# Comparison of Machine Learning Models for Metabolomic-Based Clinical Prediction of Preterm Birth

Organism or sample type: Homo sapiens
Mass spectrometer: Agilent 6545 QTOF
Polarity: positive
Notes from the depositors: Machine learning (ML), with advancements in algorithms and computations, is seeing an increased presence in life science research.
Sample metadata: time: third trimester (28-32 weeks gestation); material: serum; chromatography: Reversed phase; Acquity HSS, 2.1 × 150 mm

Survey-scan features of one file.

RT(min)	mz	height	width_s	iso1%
2.94	209.079	9.7e2	6	-
2.94	133.052	6.1e2	4	-
2.94	172.133	5.7e2	6	-
2.95	102.092	2.6e3	6	-
2.95	164.069	1.5e3	5	-
2.95	219.054	2.4e3	4	-
2.95	117.039	2.3e3	5	-
2.95	107.541	7.6e2	4	-
2.95	87.028	6.8e2	5	-
2.96	279.075	2.4e3	4	-
2.96	188.032	7.3e2	5	-
2.96	203.139	5.8e2	5	-
2.97	181.047	2.9e3	6	12
2.98	125.107	2.2e3	4	-
2.98	264.613	6.2e2	4	-
2.98	138.053	3.6e3	6	-
2.98	155.068	7.5e2	11	-
2.98	108.081	6.0e2	5	-
2.99	116.070	1.8e3	6	-
2.99	242.100	8.2e2	5	-
2.99	220.117	5.6e2	5	-
2.99	379.710	3.7e3	3	39
2.99	228.120	2.3e3	4	-
2.99	273.094	9.6e2	6	-
2.99	143.071	6.8e2	6	-
2.99	395.177	5.7e2	7	-
3.00	180.063	1.5e3	13	-
3.00	121.521	7.7e2	5	-
3.00	214.143	7.2e2	5	-
3.00	244.129	5.2e2	4	-
3.01	101.007	5.2e2	4	-
3.01	231.084	2.0e3	5	-
3.02	245.099	1.9e3	5	-
3.02	147.031	1.4e3	38	-
3.02	437.311	1.1e3	4	31
3.02	207.024	9.0e2	4	-
3.02	111.044	6.4e2	5	-
3.02	305.119	6.8e2	7	-
3.03	289.125	6.8e2	6	-
3.04	211.144	8.9e2	6	-
3.04	339.190	7.4e2	4	-
3.04	361.172	5.2e2	4	-
3.04	173.078	2.7e3	4	-
3.04	226.104	1.4e3	5	-
3.04	232.154	1.3e3	5	-
3.05	240.142	2.4e3	10	-
3.05	238.106	1.0e3	5	-
3.06	257.149	2.4e3	5	14
3.06	170.081	1.3e3	6	-
3.06	192.063	8.4e2	6	-
3.06	248.149	5.3e2	4	-
3.07	167.068	2.4e3	5	-
3.07	279.131	1.3e3	8	-
3.07	176.073	1.2e3	5	-
3.07	268.115	3.8e3	4	12
3.07	229.068	3.0e3	4	-
3.07	257.099	1.5e3	10	-
3.07	190.047	1.4e3	4	-
3.07	151.040	8.8e2	3	-
3.07	130.527	8.4e2	3	-
3.07	156.037	5.5e2	3	-
3.07	95.086	5.4e2	3	-
3.08	432.223	1.2e3	3	-
3.08	276.143	5.8e2	4	-
3.09	201.073	3.0e3	6	12
3.09	215.089	8.8e2	6	-
3.09	165.053	5.4e2	12	-
3.09	239.089	1.7e3	4	-
3.09	376.232	9.3e2	4	-
3.09	279.169	7.0e2	4	-
3.10	169.097	1.1e3	4	-
3.10	166.085	3.9e3	6	8
3.10	195.063	7.7e2	4	-
3.10	110.060	7.3e2	9	-
3.10	259.115	6.8e2	7	-
3.10	144.102	5.8e2	5	-
3.12	244.190	5.8e2	4	-
3.13	253.152	9.5e2	4	-
3.13	263.080	8.3e2	3	-
3.13	129.554	6.1e2	3	-
3.14	159.065	5.5e2	11	-
3.15	243.083	2.4e3	6	-
3.15	107.542	1.5e3	4	-
3.15	87.028	1.3e3	5	-
3.15	124.076	6.5e2	5	-
3.15	133.052	1.1e3	4	-
3.16	224.090	1.3e3	9	-
3.16	236.043	6.3e2	5	-
3.16	205.045	7.3e2	4	-
3.16	178.122	6.1e2	28	-
3.17	225.122	1.1e3	4	-
3.17	242.100	5.2e2	6	-
3.17	332.205	8.7e2	4	-
3.17	149.058	7.1e2	4	-
3.18	207.024	1.6e3	6	-
3.18	142.976	9.3e2	49	-
3.18	152.107	8.9e2	3	-
3.19	213.073	2.8e3	6	-
3.20	193.083	2.4e3	4	-
3.20	100.112	5.9e2	5	-
3.20	176.128	5.9e2	7	-
3.20	146.118	1.0e3	4	-
3.21	185.128	2.9e3	4	-
3.21	126.091	5.7e2	3	-
3.21	208.095	1.7e3	13	-
3.22	380.253	6.3e2	5	-
3.22	168.101	5.2e2	8	-
3.23	115.076	9.7e2	4	-
3.23	111.525	5.2e2	5	-
3.24	143.070	2.1e3	3	-
3.24	214.143	1.7e3	4	-
3.24	165.053	1.3e3	4	-
3.25	269.150	5.4e2	6	-
3.25	153.052	5.8e2	5	-
3.26	220.146	1.3e3	4	-
3.26	237.084	9.6e2	5	-
3.26	175.034	8.7e2	4	-
3.26	335.156	7.9e2	9	-
3.27	404.214	3.3e3	3	18
3.27	276.143	2.5e3	5	16
3.27	140.107	1.7e3	3	-
3.27	165.112	1.1e3	4	-
3.27	113.541	6.4e2	3	-
3.27	283.164	1.1e3	10	-
3.27	221.091	9.0e2	4	-
3.27	244.129	8.8e2	3	-
3.27	164.068	6.1e2	9	-
3.27	249.064	5.4e2	4	-
3.27	231.053	5.3e2	5	-
3.28	111.081	9.9e2	18	-
3.28	491.655	6.0e2	4	-
3.28	185.115	1.8e3	4	-
3.28	189.074	8.8e2	8	-
3.29	196.095	6.7e2	17	-
3.30	309.180	1.3e3	5	-
3.30	209.078	2.0e3	5	-
3.30	250.104	1.1e3	4	-
3.31	191.093	2.5e3	4	-
3.31	194.079	1.2e3	4	-
3.31	222.112	8.3e2	7	-
3.31	147.041	7.8e2	4	-
3.32	81.521	1.2e3	50	-
3.32	152.107	1.1e3	3	-
3.32	197.128	5.6e2	3	-
3.33	225.073	1.9e3	7	-
3.33	195.074	2.1e3	4	-
3.33	287.109	9.0e2	5	-
3.33	273.130	5.3e2	6	-
3.34	199.058	3.1e3	4	8
3.34	115.076	1.0e3	5	-
3.34	192.099	5.5e2	3	-
3.35	268.117	2.9e3	11	15
3.35	277.116	9.7e2	7	-
3.35	105.015	8.1e2	4	-
3.35	219.017	7.2e2	4	-
3.35	114.970	6.3e2	4	-
3.35	201.044	5.2e2	3	-
3.35	97.991	5.2e2	9	-
3.35	542.293	3.2e3	3	29
3.35	167.997	2.5e3	4	-
3.35	103.528	1.1e3	4	-
3.35	242.070	9.9e2	4	-
3.35	351.151	9.8e2	6	-
3.35	264.038	8.2e2	4	-
3.35	121.539	5.5e2	4	-
3.35	357.088	5.5e2	2	-
3.36	363.131	3.2e3	2	15
3.36	145.086	3.1e3	4	-
3.36	173.065	2.3e3	3	-
3.36	109.064	2.2e3	3	-
3.36	57.069	1.5e3	3	-
3.36	228.124	1.1e3	5	-
3.36	124.007	9.7e2	4	-
3.36	124.042	9.5e2	5	-
3.36	391.130	8.9e2	3	-
3.36	525.220	8.3e2	2	-
3.36	129.039	6.8e2	4	-
3.36	329.089	6.3e2	3	-
3.36	263.114	6.0e2	2	-
3.36	254.108	5.8e2	2	-
3.36	547.202	5.4e2	2	-
3.36	385.113	5.2e2	3	-
3.36	167.068	1.9e3	4	-
3.36	293.090	1.2e3	4	-
3.36	110.012	1.1e3	4	-
3.36	98.976	1.0e3	4	-
3.36	164.061	7.3e2	3	-
3.36	337.172	6.4e2	6	-
3.36	99.080	6.2e2	4	-
3.36	209.024	5.5e2	3	-
3.36	210.082	5.2e2	5	-
3.37	367.148	1.6e3	6	20
3.37	269.030	6.5e2	4	-
3.37	170.081	5.7e2	3	-
3.37	432.209	2.3e3	5	20
3.37	367.183	2.1e3	8	17
3.37	171.099	1.0e3	3	-
3.37	202.108	8.7e2	4	-
3.37	275.081	5.8e2	4	-
3.38	260.149	1.6e3	6	-
3.38	211.144	1.4e3	4	-
3.38	395.177	1.4e3	4	26
3.38	163.034	1.2e3	4	-
3.38	334.173	1.1e3	3	-
3.38	425.188	9.2e2	2	-
3.38	255.120	7.5e2	8	-
3.38	521.333	7.0e2	4	-
3.38	184.096	1.3e3	4	-
3.38	437.310	5.4e2	4	-
3.39	321.141	2.9e3	3	19
3.39	202.047	1.0e3	5	-
3.39	265.115	8.3e2	7	-
3.39	178.084	2.3e3	7	-
3.39	120.081	1.8e3	4	-
3.39	385.710	5.6e2	3	-
3.39	316.162	5.5e2	6	-
3.40	225.121	2.5e3	3	-
3.40	267.169	6.5e2	4	-
3.41	187.088	3.9e3	3	-
3.41	299.159	1.0e3	4	-
3.41	139.052	9.4e2	4	-
3.41	102.092	9.4e2	3	-
3.41	239.148	1.3e3	2	-
3.42	223.144	2.1e3	3	15
3.42	180.064	6.0e2	7	-
3.42	135.101	3.7e3	3	11
3.42	219.054	1.6e3	4	-
3.42	259.048	9.2e2	4	-
3.42	133.051	7.3e2	4	-
3.42	73.065	6.4e2	4	-
3.42	548.379	6.0e2	9	-
3.42	107.542	5.2e2	4	-
3.43	205.045	1.6e3	4	-
3.43	104.517	1.2e3	4	-
3.43	87.028	9.7e2	2	-
3.43	89.060	6.8e2	3	-
3.43	173.018	3.9e3	4	-
3.43	111.044	3.7e3	3	-
3.43	167.001	3.5e3	3	-
3.43	307.162	8.3e2	6	-
3.43	130.527	5.5e2	5	-
3.44	569.291	1.2e3	4	33
3.44	151.038	1.1e3	5	-
3.44	208.028	7.5e2	4	-
3.44	144.102	7.4e2	5	-
3.44	241.155	7.3e2	4	-
3.44	117.102	2.2e3	4	-
3.44	346.173	7.1e2	6	-
3.46	441.331	3.8e3	3	23
3.46	239.139	1.3e3	4	-
3.46	693.366	1.0e3	3	25
3.46	276.119	7.1e2	3	-
3.46	478.251	3.4e3	3	20
3.46	203.054	3.2e3	5	-
3.46	542.293	3.0e3	3	-
3.46	275.109	2.4e3	4	-
3.46	379.183	2.0e3	4	21
3.46	267.133	1.5e3	4	-
3.46	302.147	1.1e3	4	-
3.46	142.065	1.1e3	4	-
3.46	406.194	6.0e2	3	-
3.47	394.232	3.2e3	8	20
3.47	257.099	2.3e3	7	14
3.47	409.187	2.2e3	2	18
3.47	249.060	2.0e3	4	-
3.47	160.076	1.0e3	4	-
3.47	117.058	9.7e2	3	-
3.47	289.049	8.6e2	3	-
3.47	91.054	7.3e2	3	-
3.47	420.209	5.2e2	11	-
3.47	130.065	2.1e3	4	-
3.47	143.072	1.9e3	4	-
3.47	115.054	6.6e2	3	-
3.47	335.090	6.3e2	4	-
3.47	635.324	5.9e2	3	-
3.47	142.539	5.5e2	3	-
3.48	431.225	2.2e3	3	-
3.48	270.094	8.4e2	3	-
3.48	212.094	5.2e2	6	-
3.48	309.179	5.6e2	7	-
3.49	301.125	2.6e3	5	-
3.49	515.282	1.7e3	3	25
3.49	237.109	1.5e3	5	-
3.49	217.068	1.3e3	4	-
3.49	200.091	1.2e3	5	-
3.49	256.115	8.5e2	5	-
3.49	464.235	1.2e3	6	26
3.49	235.105	8.3e2	4	-
3.50	289.125	1.2e3	5	-
3.51	269.099	9.7e2	4	-
3.52	172.052	7.4e2	3	-
3.52	299.112	6.1e2	7	-
3.52	185.114	2.5e3	3	-
3.52	240.122	1.3e3	4	-
3.52	279.170	7.3e2	4	-
3.53	236.127	3.1e3	3	17
3.53	193.084	3.0e3	4	-
3.53	61.008	1.2e3	60	-
3.53	167.031	6.7e2	5	-
3.53	113.024	5.7e2	5	-
3.53	96.081	5.3e2	4	-
3.53	281.112	1.7e3	4	-
3.53	177.050	8.5e2	3	-
3.53	173.108	7.5e2	4	-
3.54	445.241	3.5e3	4	22
3.54	237.159	3.3e3	3	15
3.54	166.084	2.9e3	4	-
3.54	284.160	1.5e3	3	-
3.54	115.076	1.5e3	4	-
3.54	189.123	1.4e3	3	-
3.54	167.067	1.1e3	6	-
3.54	253.154	9.0e2	4	-
3.54	197.128	5.4e2	10	-
3.54	319.161	2.9e3	11	-
3.54	102.092	1.6e3	4	-
3.54	242.138	6.7e2	6	-
3.54	112.076	5.7e2	4	-
3.55	231.170	3.1e3	3	12
3.55	337.172	1.3e3	6	-
3.55	397.304	1.2e3	3	-
3.55	388.183	6.3e2	4	-
3.55	258.170	5.5e2	5	-
3.56	506.245	3.5e3	4	23
3.56	144.174	3.0e3	4	-
3.56	189.014	1.1e3	4	-
3.56	238.107	1.1e3	5	-
3.57	85.012	1.0e3	3	-
3.57	215.022	9.4e2	5	-
3.57	433.212	8.2e2	6	-
3.57	106.027	7.3e2	4	-
3.57	319.075	6.1e2	3	-
3.57	261.143	3.0e3	3	13
3.57	226.016	2.4e3	4	12
3.57	210.044	1.9e3	4	-
3.57	479.122	1.8e3	2	-
3.57	215.076	1.6e3	2	-
3.57	321.061	1.4e3	3	-
3.57	95.049	9.8e2	4	-
3.57	391.126	9.8e2	3	-
3.57	193.045	8.6e2	6	-
3.57	138.091	8.2e2	5	-
3.57	473.105	8.0e2	2	-
3.57	457.140	7.5e2	3	-
3.57	412.055	7.4e2	3	-
3.57	237.004	6.6e2	6	-
3.57	429.141	5.7e2	3	-
3.57	201.034	5.5e2	4	-
3.57	131.537	5.4e2	5	-
3.58	261.123	3.4e3	4	13
3.58	96.520	2.1e3	4	-
3.58	285.118	1.6e3	3	-
3.58	260.011	9.7e2	3	-
3.58	56.964	7.5e2	4	-
3.58	187.096	1.6e3	4	-
3.58	273.157	1.2e3	3	-
3.58	97.991	1.1e3	4	-
3.58	379.132	1.0e3	3	-
3.58	582.297	9.6e2	3	-
3.58	196.066	5.4e2	3	-
3.59	448.240	1.6e3	9	24
3.59	195.149	1.5e3	3	-
3.59	165.138	1.5e3	3	-
3.59	148.112	1.3e3	3	-
3.59	103.590	3.7e3	4	-
3.59	168.100	1.1e3	5	-
3.59	128.106	7.6e2	3	-
3.59	320.165	5.2e2	18	-
3.60	184.169	1.7e3	4	-
3.60	56.050	1.7e3	3	-
3.60	126.593	1.1e3	4	-
3.60	545.293	3.5e3	5	23
3.60	200.128	2.0e3	3	-
3.60	410.227	1.8e3	7	-
3.60	617.314	1.3e3	13	39
3.60	211.057	7.8e2	3	-
3.60	216.056	6.2e2	3	-
3.60	106.041	5.6e2	6	-
3.61	418.227	3.3e3	9	19
3.61	154.084	3.2e3	4	-
3.61	245.099	1.8e3	7	-
3.61	543.282	1.6e3	5	-
3.61	158.118	1.3e3	4	-
3.62	239.089	3.7e3	4	10
3.62	132.102	2.2e3	4	-
3.62	225.073	1.8e3	5	-
3.62	182.080	1.7e3	5	-
3.62	219.110	2.5e3	3	12
3.63	259.151	1.0e3	4	-
3.63	180.100	9.9e2	4	-
3.63	216.122	6.6e2	3	-
3.63	374.203	5.8e2	5	-
3.63	194.079	5.6e2	7	-
3.63	478.251	2.7e3	5	-
3.63	515.282	7.4e2	4	-
3.63	174.091	6.8e2	3	-
3.63	316.210	5.8e2	6	-
3.64	217.103	2.0e3	3	-
3.64	275.136	1.2e3	9	-
3.64	222.080	5.7e2	6	-
3.64	189.123	2.2e3	3	-
